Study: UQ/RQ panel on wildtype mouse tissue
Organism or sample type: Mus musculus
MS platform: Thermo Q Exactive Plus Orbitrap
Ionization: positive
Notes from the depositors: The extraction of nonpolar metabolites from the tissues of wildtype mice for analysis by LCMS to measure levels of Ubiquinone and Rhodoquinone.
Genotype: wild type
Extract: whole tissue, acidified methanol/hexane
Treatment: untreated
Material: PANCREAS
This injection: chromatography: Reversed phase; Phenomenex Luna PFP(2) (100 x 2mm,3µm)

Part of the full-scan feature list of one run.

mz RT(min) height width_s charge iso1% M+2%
782.570 9.57 1.5e4 11 - - -
661.501 9.57 1.4e4 3 - - -
884.692 9.57 1.8e4 3 - - -
867.696 9.57 2.2e4 2 - - -
892.693 9.57 1.6e4 9 - - -
917.709 9.57 2.4e4 11 1 59 -
898.753 9.57 1.8e4 1 - - -
912.733 9.57 1.8e4 3 - - -
886.696 9.57 1.6e4 2 - - -
614.487 9.57 1.6e4 4 - - -
638.605 9.57 1.6e4 3 - - -
908.683 9.57 1.5e4 1 - - -
865.672 9.57 1.4e4 2 - - -
784.574 9.58 1.4e4 2 - - -
626.399 9.58 1.9e4 10 - - -
611.616 9.58 1.5e4 7 - - -
731.405 9.59 1.5e4 1 - - -
621.439 9.60 2.6e4 13 - - -
905.646 9.60 1.5e4 6 - - -
732.540 9.60 1.5e4 2 - - -
898.756 9.61 1.6e4 1 - - -
908.683 9.61 1.5e4 5 - - -
933.696 9.61 2.4e4 19 1 39 -
693.467 9.61 1.5e4 4 - - -
936.719 9.61 1.4e4 5 - - -
861.470 9.61 3.1e4 2 - - -
714.440 9.61 1.5e4 1 - - -
938.736 9.61 1.4e4 6 - - -
687.388 9.62 2.2e4 7 - - -
909.698 9.62 3.7e4 6 - - -
891.690 9.62 2.8e4 13 - - -
883.681 9.62 2.8e4 12 - - -
935.721 9.62 2.8e4 8 - - -
869.714 9.62 2.7e4 34 - - -
835.572 9.62 2.5e4 7 - - -
863.624 9.62 2.0e4 9 - - -
796.521 9.62 1.8e4 3 - - -
631.550 9.62 1.7e4 7 - - -
655.380 9.62 1.6e4 9 - - -
858.668 9.62 1.5e4 5 - - -
928.707 9.62 1.4e4 2 - - -
886.702 9.62 1.5e4 6 - - -
931.685 9.62 1.4e4 5 - - -
791.540 9.62 2.4e4 15 - - -
967.645 9.62 1.4e4 1 - - -
884.682 9.63 1.4e4 1 - - -
737.555 9.63 2.3e4 4 - - -
610.630 9.64 2.6e4 1 - - -
913.729 9.64 1.7e4 6 - - -
638.617 9.64 1.7e4 9 1 40 -
796.529 9.64 1.5e4 1 - - -
861.499 9.64 2.5e4 3 - - -
922.747 9.64 2.3e4 13 - - -
912.722 9.64 1.8e4 7 1 81 -
923.780 9.64 1.7e4 4 - - -
631.546 9.64 1.6e4 2 - - -
939.743 9.64 1.5e4 6 1 66 -
870.720 9.64 1.5e4 3 - - -
737.547 9.64 2.0e4 2 - - -
635.463 9.64 1.6e4 6 - - -
818.464 9.65 2.2e4 2 - - -
891.694 9.66 2.1e4 3 - - -
796.522 9.66 1.7e4 1 - - -
643.371 9.66 1.7e4 3 - - -
933.690 9.66 1.6e4 3 - - -
933.702 9.66 1.7e4 3 - - -
884.690 9.66 1.6e4 4 - - -
731.405 9.66 1.4e4 1 - - -
614.492 9.67 1.5e4 4 - - -
935.726 9.68 2.4e4 3 - - -
731.423 9.68 2.1e4 2 - - -
687.402 9.68 2.0e4 4 - - -
863.624 9.68 1.5e4 2 - - -
642.512 9.68 1.6e4 7 - - -
775.446 9.69 1.4e4 5 - - -
917.707 9.69 1.5e4 2 1 82 -
868.704 9.69 1.5e4 2 - - -
909.707 9.69 2.0e4 2 - - -
745.499 9.70 2.7e4 1 - - -
819.598 9.70 1.5e4 3 - - -
660.491 9.70 1.4e4 11 - - -
652.423 9.70 1.4e4 1 - - -
608.386 9.70 2.2e4 1 - - -
796.546 9.70 3.4e4 2 - - -
638.652 9.70 2.6e4 2 - - -
817.086 9.70 2.5e4 1 - - -
672.514 9.70 2.0e4 2 - - -
645.500 9.70 1.5e4 5 - - -
783.578 9.71 3.5e4 2 - - -
798.541 9.71 3.1e4 1 - - -
826.577 9.71 3.0e4 2 1 52 -
680.475 9.71 2.5e4 1 1 52 -
720.494 9.71 2.4e4 1 1 55 -
869.992 9.71 2.3e4 1 - - -
913.450 9.71 2.2e4 1 - - -
802.474 9.71 4.2e4 1 - - -
853.473 9.71 4.0e4 1 - - -
726.513 9.71 3.8e4 12 1 38 -
910.529 9.71 3.6e4 2 - - -
802.642 9.71 3.4e4 1 - - -
785.622 9.71 3.4e4 3 - - -
607.508 9.71 2.3e4 2 1 49 -
852.965 9.71 2.1e4 1 - - -
693.465 9.71 1.6e4 3 - - -
900.752 9.71 1.5e4 1 - - -
759.468 9.71 1.5e4 1 - - -
864.515 9.71 4.3e4 1 - - -
978.365 9.71 3.9e4 1 - - -
930.537 9.71 3.2e4 1 - - -
818.648 9.71 2.4e4 1 - - -
808.595 9.71 2.4e4 1 - - -
780.582 9.71 2.4e4 3 - - -
903.528 9.71 2.1e4 1 - - -
804.061 9.71 2.1e4 1 - - -
623.137 9.71 2.0e4 1 - - -
866.669 9.71 1.8e4 1 - - -
622.137 9.71 1.6e4 2 - - -
840.561 9.71 4.0e4 1 1 77 -
946.374 9.71 3.8e4 3 - - -
883.509 9.71 3.4e4 1 - - -
827.433 9.71 3.2e4 1 - - -
772.983 9.71 3.0e4 1 - - -
791.017 9.71 2.9e4 6 - - -
829.962 9.71 2.4e4 1 - - -
611.242 9.71 2.3e4 3 - - -
878.520 9.71 2.1e4 1 - - -
632.772 9.72 4.1e4 2 1 59 -
753.524 9.72 3.7e4 11 - - -
863.993 9.72 2.6e4 1 - - -
871.990 9.72 2.6e4 1 - - -
860.992 9.72 1.9e4 1 - - -
660.701 9.72 1.7e4 1 - - -
647.499 9.72 1.6e4 3 - - -
944.358 9.72 4.3e4 2 1 88 -
825.940 9.72 2.7e4 1 - - -
901.536 9.72 2.6e4 2 - - -
730.219 9.72 2.5e4 2 - - -
783.438 9.72 2.1e4 2 - - -
622.743 9.72 2.0e4 1 - - -
609.142 9.72 1.9e4 1 - - -
757.590 9.72 1.4e4 2 - - -
780.977 9.72 3.5e4 2 - - -
818.060 9.72 2.9e4 2 - - -
623.735 9.72 2.8e4 2 - - -
962.547 9.72 2.5e4 3 - - -
925.943 9.72 2.0e4 1 - - -
611.733 9.72 1.9e4 1 - - -
835.604 9.72 1.9e4 1 - - -
729.222 9.72 1.5e4 2 - - -
808.925 9.72 4.1e4 2 - - -
619.309 9.72 3.8e4 2 - - -
610.742 9.72 3.5e4 3 - - -
828.978 9.72 3.4e4 1 - - -
631.777 9.72 3.1e4 2 - - -
959.385 9.72 2.8e4 1 - - -
844.970 9.72 2.7e4 2 - - -
921.950 9.72 2.7e4 1 - - -
919.531 9.72 2.2e4 1 - - -
809.951 9.72 2.0e4 2 - - -
721.596 9.72 1.9e4 2 - - -
945.556 9.73 4.1e4 1 - - -
819.458 9.73 4.0e4 1 - - -
996.372 9.73 3.8e4 2 - - -
929.384 9.73 3.5e4 2 - - -
905.424 9.73 3.0e4 2 - - -
848.979 9.73 3.0e4 1 - - -
698.407 9.73 2.8e4 2 - - -
895.923 9.73 2.6e4 1 2 133 -
926.947 9.73 2.6e4 1 - - -
974.398 9.73 2.6e4 1 - - -
663.336 9.73 2.5e4 2 - - -
918.951 9.73 2.2e4 2 - - -
862.988 9.73 2.2e4 2 - - -
626.756 9.73 1.8e4 1 - - -
731.224 9.73 1.5e4 1 - - -
862.502 9.73 4.2e4 2 - - -
968.385 9.73 3.6e4 2 - - -
801.449 9.73 3.2e4 1 - - -
888.426 9.73 2.8e4 2 - - -
867.985 9.73 2.4e4 1 - - -
911.434 9.73 2.4e4 1 - - -
976.375 9.73 2.2e4 2 - - -
924.941 9.73 2.2e4 1 - - -
903.942 9.73 2.0e4 2 - - -
657.984 9.73 1.6e4 1 - - -
869.000 9.73 3.3e4 1 - - -
743.428 9.73 2.6e4 2 - - -
627.204 9.73 2.4e4 1 - - -
995.393 9.73 2.3e4 2 - - -
732.417 9.73 2.1e4 3 1 73 -
614.130 9.73 1.9e4 2 - - -
811.941 9.73 3.8e4 2 - - -
978.374 9.73 3.8e4 2 - - -
798.550 9.73 3.7e4 2 - - -
908.911 9.73 3.6e4 2 - - -
921.934 9.73 3.4e4 2 - - -
802.648 9.73 3.3e4 1 - - -
824.959 9.73 3.0e4 2 - - -
697.900 9.73 3.0e4 3 1 61 -
956.388 9.73 2.8e4 3 - - -
913.933 9.73 2.6e4 1 - - -
790.028 9.73 2.3e4 2 - - -
728.558 9.73 2.2e4 3 - - -
993.393 9.73 2.2e4 2 - - -
754.396 9.73 1.6e4 2 - - -
784.613 9.74 4.3e4 2 - - -
859.988 9.74 3.4e4 1 - - -
860.977 9.74 3.4e4 4 - - -
978.355 9.74 3.3e4 1 - - -
965.374 9.74 3.3e4 1 - - -
863.987 9.74 3.0e4 1 - - -
922.924 9.74 2.9e4 2 - - -
958.383 9.74 2.8e4 2 - - -
887.931 9.74 2.7e4 2 - - -
954.794 9.74 2.5e4 2 - - -
862.973 9.74 2.3e4 5 - - -
754.520 9.74 2.1e4 2 - - -
872.987 9.74 2.0e4 2 - - -
897.492 9.74 4.3e4 2 1 66 -
819.448 9.74 4.3e4 1 2 70 -
826.946 9.74 4.1e4 2 2 95 -
854.980 9.74 4.0e4 3 - - -
612.612 9.74 3.8e4 1 - - -
799.442 9.74 3.6e4 3 2 128 -
831.950 9.74 3.4e4 2 - - -
795.565 9.74 3.3e4 2 - - -
927.392 9.74 3.2e4 1 - - -
877.949 9.74 3.2e4 1 - - -
934.929 9.74 3.0e4 1 - - -
995.373 9.74 2.9e4 1 - - -
986.360 9.74 2.9e4 1 - - -
798.001 9.74 2.8e4 1 - - -
930.399 9.74 2.8e4 1 - - -
916.942 9.74 2.7e4 2 - - -
808.945 9.74 2.7e4 1 - - -
988.367 9.74 2.4e4 2 - - -
898.944 9.74 2.2e4 2 - - -
814.955 9.74 2.1e4 2 - - -
810.457 9.74 2.1e4 3 - - -
600.494 9.74 2.0e4 2 - - -
907.427 9.74 4.2e4 1 - - -
836.957 9.74 4.2e4 2 1 82 99
797.017 9.74 4.1e4 1 - - -
941.385 9.74 3.9e4 2 1 68 -
830.949 9.74 3.7e4 1 - - -
914.435 9.74 3.7e4 1 - - -
832.946 9.74 3.5e4 1 - - -
777.529 9.74 3.1e4 3 - - -
873.472 9.74 3.0e4 2 - - -
948.392 9.74 2.9e4 4 - - -
899.925 9.74 2.9e4 1 - - -
975.379 9.74 2.9e4 1 - - -
798.440 9.74 2.9e4 3 - - -
997.383 9.74 2.8e4 1 - - -
929.937 9.74 2.6e4 1 - - -
923.393 9.74 2.6e4 1 - - -
896.938 9.74 2.5e4 1 - - -
756.576 9.74 2.4e4 2 - - -
811.468 9.74 2.3e4 3 - - -
618.792 9.74 2.0e4 1 - - -
788.054 9.74 1.5e4 1 - - -
864.993 9.74 4.3e4 2 - - -
827.971 9.74 3.0e4 1 - - -
915.936 9.74 2.3e4 1 - - -
894.944 9.74 2.1e4 2 - - -
632.640 9.74 1.6e4 1 - - -
702.539 9.75 2.8e4 4 - - -
777.008 9.75 2.7e4 3 - - -
871.959 9.75 2.5e4 1 - - -
935.405 9.75 3.1e4 1 - - -
823.956 9.75 2.4e4 2 - - -
818.645 9.75 2.3e4 2 - - -
790.944 9.75 2.1e4 4 - - -
945.511 9.75 3.7e4 1 - - -
618.293 9.75 2.0e4 1 - - -
762.989 9.75 4.0e4 2 - - -
850.961 9.75 3.2e4 3 - - -
861.960 9.75 3.2e4 3 - - -
796.040 9.75 3.1e4 4 - - -
800.940 9.75 2.9e4 1 - - -
626.202 9.75 2.3e4 4 - - -
863.969 9.75 2.0e4 2 - - -
843.671 9.76 4.3e4 1 - - -
716.516 9.76 4.0e4 7 - - -
830.462 9.76 3.8e4 1 - - -
765.751 9.76 2.8e4 1 - - -
799.949 9.76 2.2e4 1 - - -
931.461 9.76 3.7e4 1 - - -
868.976 9.76 3.2e4 1 - - -
819.026 9.76 1.7e4 1 - - -
614.623 9.76 1.4e4 1 - - -
764.979 9.76 2.6e4 5 - - -
767.998 9.76 2.3e4 3 - - -
837.965 9.76 2.0e4 2 - - -
765.818 9.76 4.3e4 3 - - -
841.991 9.76 3.7e4 1 - - -
817.436 9.76 3.5e4 3 - - -
802.634 9.76 3.4e4 6 - - -
820.955 9.76 2.9e4 1 - - -
872.464 9.76 2.7e4 2 - - -
963.552 9.76 2.2e4 2 - - -
883.974 9.76 2.0e4 1 - - -
617.789 9.76 1.7e4 2 1 47 -
827.467 9.77 3.8e4 2 - - -
798.543 9.77 3.5e4 2 - - -
770.984 9.77 2.5e4 5 - - -
800.447 9.77 2.0e4 1 - - -
669.418 9.77 1.5e4 6 - - -
931.451 9.77 3.6e4 1 1 73 -
789.015 9.77 3.5e4 5 1 62 -
863.443 9.77 3.1e4 5 - - -
717.415 9.77 2.6e4 3 - - -
824.966 9.77 2.4e4 1 - - -
865.989 9.77 2.2e4 2 - - -
906.441 9.77 2.1e4 2 - - -
610.335 9.77 2.0e4 4 - - -
866.662 9.77 1.7e4 3 3 145 -
820.023 9.77 4.1e4 3 - - -
843.677 9.77 3.9e4 2 - - -
784.624 9.77 3.5e4 7 - - -
848.970 9.77 2.7e4 2 - - -
722.775 9.77 2.0e4 3 - - -
777.539 9.77 1.8e4 5 - - -
831.962 9.77 1.7e4 1 - - -
807.462 9.77 3.6e4 1 - - -
762.979 9.77 3.3e4 3 1 70 -
698.506 9.77 2.9e4 2 - - -
703.567 9.77 2.3e4 1 - - -
812.958 9.77 2.3e4 1 - - -
672.502 9.77 2.3e4 7 - - -
797.999 9.77 2.3e4 3 - - -
743.438 9.77 2.2e4 4 - - -
728.551 9.77 1.5e4 4 - - -
897.485 9.78 3.6e4 4 - - -
747.507 9.78 3.5e4 4 - - -
779.984 9.78 2.7e4 2 - - -
871.474 9.78 2.5e4 3 - - -
732.577 9.78 2.1e4 4 - - -
832.990 9.78 2.1e4 3 - - -
800.650 9.78 1.8e4 7 - - -
795.553 9.78 4.1e4 4 - - -
794.576 9.78 4.0e4 1 - - -
731.593 9.78 3.1e4 8 - - -
721.593 9.78 2.6e4 8 - - -
847.973 9.78 2.5e4 1 - - -
627.203 9.78 2.3e4 2 - - -
783.022 9.78 2.0e4 1 - - -
868.968 9.78 1.9e4 3 - - -
931.465 9.78 2.8e4 2 - - -
827.992 9.78 2.8e4 6 - - -
663.337 9.78 2.1e4 5 - - -
698.507 9.79 3.2e4 7 - - -
838.954 9.79 2.4e4 1 - - -
836.971 9.79 2.0e4 1 - - -
925.501 9.79 1.9e4 2 - - -
707.365 9.79 1.8e4 3 - - -
656.570 9.79 1.6e4 2 - - -
948.576 9.79 4.3e4 2 - - -
820.008 9.79 3.3e4 2 - - -
843.689 9.79 2.6e4 1 - - -
929.425 9.79 1.7e4 2 - - -
704.575 9.79 1.6e4 2 - - -
827.483 9.79 3.2e4 4 - - -
832.484 9.79 3.4e4 2 - - -
702.524 9.79 2.7e4 3 - - -
743.540 9.79 2.7e4 3 - - -
847.964 9.79 2.5e4 1 - - -
910.544 9.79 2.1e4 3 - - -
673.495 9.79 1.6e4 6 - - -
824.444 9.80 4.0e4 5 - - -
604.535 9.80 3.6e4 15 - - -
831.435 9.80 3.3e4 2 - - -
940.458 9.80 3.1e4 2 - - -
972.476 9.80 3.0e4 2 - - -
798.531 9.80 2.7e4 5 1 72 -
898.484 9.80 2.2e4 5 - - -
889.579 9.80 2.1e4 2 - - -
962.556 9.80 1.5e4 1 - - -
794.564 9.80 4.1e4 15 - - -
842.428 9.80 3.6e4 5 - - -
938.448 9.80 1.9e4 2 - - -
912.445 9.80 1.8e4 2 - - -
815.530 9.80 1.4e4 2 - - -
815.406 9.80 2.9e4 5 - - -
795.543 9.80 2.7e4 2 - - -
862.435 9.80 2.3e4 4 - - -
928.440 9.80 1.9e4 1 - - -
792.665 9.80 4.2e4 14 - - -
966.492 9.80 3.8e4 4 1 60 -
774.613 9.80 3.7e4 2 - - -
655.564 9.80 3.5e4 4 - - -
851.470 9.80 3.5e4 2 - - -
778.431 9.80 2.3e4 1 - - -
905.592 9.80 2.1e4 1 - - -
946.579 9.81 3.5e4 5 - - -
608.510 9.81 3.0e4 11 - - -
950.321 9.81 1.9e4 2 - - -
791.016 9.81 1.6e4 1 - - -
998.513 9.81 2.4e4 3 - - -
826.678 9.81 2.4e4 11 - - -
